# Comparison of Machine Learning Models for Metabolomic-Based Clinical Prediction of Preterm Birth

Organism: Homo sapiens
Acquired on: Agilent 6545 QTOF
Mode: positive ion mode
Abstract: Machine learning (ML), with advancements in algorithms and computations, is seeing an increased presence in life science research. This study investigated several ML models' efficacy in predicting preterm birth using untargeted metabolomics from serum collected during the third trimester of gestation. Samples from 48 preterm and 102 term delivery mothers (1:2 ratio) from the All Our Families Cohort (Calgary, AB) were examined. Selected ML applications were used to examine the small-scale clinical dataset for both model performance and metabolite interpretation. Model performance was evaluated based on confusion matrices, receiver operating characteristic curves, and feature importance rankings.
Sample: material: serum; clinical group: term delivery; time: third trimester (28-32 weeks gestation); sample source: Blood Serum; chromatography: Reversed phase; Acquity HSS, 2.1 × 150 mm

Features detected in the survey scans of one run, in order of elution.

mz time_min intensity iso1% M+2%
167.067 3.06 2.4e3 - -
238.107 3.06 1.1e3 - -
192.063 3.06 8.8e2 - -
279.132 3.07 7.0e2 - -
176.073 3.08 2.2e3 - -
100.112 3.08 5.3e2 - -
257.099 3.08 1.9e3 - -
183.073 3.08 9.3e2 - -
465.245 3.08 4.9e2 - -
229.068 3.09 2.5e3 - -
185.078 3.09 1.7e3 - -
190.047 3.09 6.5e2 - -
432.221 3.09 9.6e2 - -
239.089 3.09 8.8e2 - -
376.232 3.10 9.7e2 - -
279.170 3.10 7.6e2 - -
169.097 3.10 3.2e3 - -
144.102 3.10 6.4e2 - -
142.086 3.11 7.9e2 - -
259.115 3.11 6.2e2 - -
123.092 3.11 1.1e3 - -
110.059 3.12 7.2e2 - -
244.190 3.12 5.7e2 - -
129.554 3.12 5.7e2 - -
292.154 3.12 5.6e2 - -
263.080 3.13 1.1e3 - -
155.067 3.13 5.7e2 - -
109.041 3.13 5.0e2 - -
84.959 3.14 2.7e3 - -
144.081 3.15 5.2e2 - -
243.083 3.15 3.2e3 10 -
224.090 3.15 1.6e3 - -
107.541 3.15 1.5e3 - -
133.052 3.15 8.2e2 - -
183.064 3.16 2.1e3 - -
124.076 3.16 4.6e2 - -
263.136 3.16 4.5e2 - -
125.986 3.17 2.2e3 - -
332.205 3.17 9.8e2 - -
87.028 3.17 7.8e2 - -
224.128 3.17 4.6e2 - -
195.110 3.17 9.1e2 - -
471.230 3.17 8.0e2 - -
242.100 3.17 5.4e2 - -
61.509 3.19 5.6e2 - -
178.123 3.19 5.3e2 - -
320.165 3.19 5.2e2 - -
227.139 3.19 2.8e3 14 -
277.124 3.19 4.9e2 - -
168.100 3.19 4.4e2 - -
176.128 3.20 9.3e2 - -
193.084 3.20 5.1e2 - -
126.091 3.21 9.4e2 - -
379.183 3.21 6.4e2 - -
247.115 3.21 4.9e2 - -
243.183 3.21 4.6e2 - -
146.118 3.22 7.0e2 - -
380.253 3.22 7.4e2 - -
239.031 3.23 5.3e2 - -
239.139 3.25 3.2e3 15 -
319.162 3.25 2.8e3 - -
261.122 3.25 2.2e3 17 -
208.095 3.25 1.7e3 - -
143.070 3.25 1.0e3 - -
137.058 3.25 5.8e2 - -
165.053 3.25 5.2e2 - -
115.076 3.25 5.0e2 - -
215.089 3.25 2.3e3 - -
214.143 3.25 5.2e2 - -
183.100 3.25 5.2e2 - -
334.173 3.25 5.1e2 - -
266.100 3.25 4.6e2 - -
268.115 3.26 2.5e3 13 -
237.083 3.26 1.0e3 - -
257.099 3.26 2.6e3 12 -
165.112 3.26 1.0e3 - -
164.068 3.26 5.7e2 - -
249.064 3.26 4.5e2 - -
221.091 3.27 6.0e2 - -
381.199 3.27 4.7e2 - -
340.755 3.27 4.6e2 - -
966.338 3.27 2.6e3 36 -
944.356 3.27 2.0e3 41 -
472.682 3.27 1.9e3 51 -
140.107 3.27 1.8e3 - -
283.165 3.27 1.2e3 22 -
335.157 3.27 9.4e2 - -
499.642 3.27 7.0e2 57 -
220.146 3.28 1.5e3 - -
244.129 3.28 7.2e2 - -
222.144 3.29 5.1e2 - -
185.115 3.29 1.4e3 - -
309.179 3.29 4.6e2 - -
250.105 3.31 1.2e3 - -
194.079 3.31 8.8e2 - -
222.112 3.31 7.2e2 - -
243.120 3.31 6.5e2 - -
209.078 3.32 2.4e3 - -
187.076 3.32 6.6e2 - -
225.073 3.33 1.9e3 - -
192.098 3.33 7.8e2 - -
287.109 3.33 8.8e2 - -
197.128 3.34 6.2e2 - -
180.101 3.34 5.6e2 - -
582.298 3.35 3.3e3 24 -
199.058 3.35 1.7e3 - -
277.116 3.35 8.9e2 - -
248.126 3.35 6.7e2 - -
181.084 3.35 2.9e3 - -
247.049 3.35 2.0e3 - -
182.079 3.35 1.6e3 - -
225.109 3.35 7.7e2 - -
324.160 3.35 5.9e2 - -
226.144 3.35 5.2e2 - -
273.130 3.35 5.2e2 - -
167.068 3.36 6.4e2 - -
109.064 3.36 6.2e2 - -
196.095 3.36 5.8e2 - -
124.042 3.36 5.8e2 - -
293.090 3.36 5.6e2 - -
228.123 3.36 5.4e2 - -
213.109 3.36 4.8e2 - -
432.209 3.36 2.6e3 20 -
167.997 3.36 1.1e3 - -
351.152 3.36 1.1e3 - -
145.086 3.36 9.5e2 - -
171.099 3.37 1.4e3 - -
260.149 3.37 5.8e2 - -
110.011 3.37 5.0e2 - -
191.030 3.37 4.5e2 - -
367.183 3.37 2.5e3 15 -
254.138 3.37 1.8e3 17 -
334.173 3.37 1.1e3 - -
349.138 3.37 6.8e2 - -
170.081 3.37 5.3e2 - -
184.097 3.38 1.7e3 - -
163.034 3.38 1.3e3 - -
425.188 3.38 1.3e3 - -
521.333 3.38 1.0e3 - -
175.096 3.38 5.6e2 - -
241.069 3.38 4.6e2 - -
395.178 3.38 1.1e3 23 -
202.108 3.38 1.0e3 - -
102.970 3.38 7.3e2 - -
321.141 3.39 2.4e3 15 -
299.159 3.39 1.2e3 - -
328.138 3.39 1.0e3 - -
437.311 3.39 7.4e2 - -
316.162 3.39 5.7e2 - -
225.122 3.40 6.9e2 - -
178.084 3.40 2.3e3 - -
437.225 3.40 6.1e2 - -
189.123 3.40 4.9e2 - -
228.091 3.40 4.7e2 - -
156.102 3.40 4.7e2 - -
239.148 3.41 1.8e3 - -
323.100 3.41 6.8e2 - -
267.170 3.41 6.2e2 - -
256.175 3.41 5.9e2 - -
139.052 3.42 8.4e2 - -
219.053 3.43 2.0e3 - -
173.018 3.43 1.2e3 - -
107.541 3.43 1.2e3 - -
89.060 3.43 8.1e2 - -
117.091 3.43 5.2e2 - -
291.177 3.43 4.5e2 - -
87.028 3.43 1.1e3 - -
73.065 3.43 9.3e2 - -
133.051 3.43 9.2e2 - -
223.144 3.43 9.2e2 - -
167.001 3.43 8.4e2 - -
144.102 3.43 8.0e2 - -
111.044 3.44 1.4e3 - -
104.517 3.44 7.5e2 - -
548.378 3.44 6.8e2 - -
145.017 3.44 4.7e2 - -
346.173 3.45 6.4e2 - -
117.102 3.45 1.0e3 - -
241.155 3.45 6.9e2 - -
267.133 3.46 2.6e3 11 -
200.128 3.46 1.4e3 - -
693.365 3.46 1.2e3 29 -
276.118 3.46 8.0e2 - -
542.293 3.46 3.2e3 29 -
441.331 3.46 3.2e3 21 -
478.251 3.46 2.9e3 24 -
335.090 3.46 6.6e2 - -
394.233 3.47 3.2e3 21 -
275.109 3.47 2.7e3 - -
249.061 3.47 1.6e3 - -
302.147 3.47 1.1e3 - -
228.084 3.47 6.0e2 - -
462.220 3.47 4.8e2 - -
635.323 3.47 4.4e2 - -
209.078 3.47 3.0e3 - -
379.183 3.47 2.8e3 15 -
143.072 3.47 1.7e3 - -
130.065 3.47 1.6e3 - -
409.188 3.47 1.4e3 22 -
117.057 3.47 9.9e2 - -
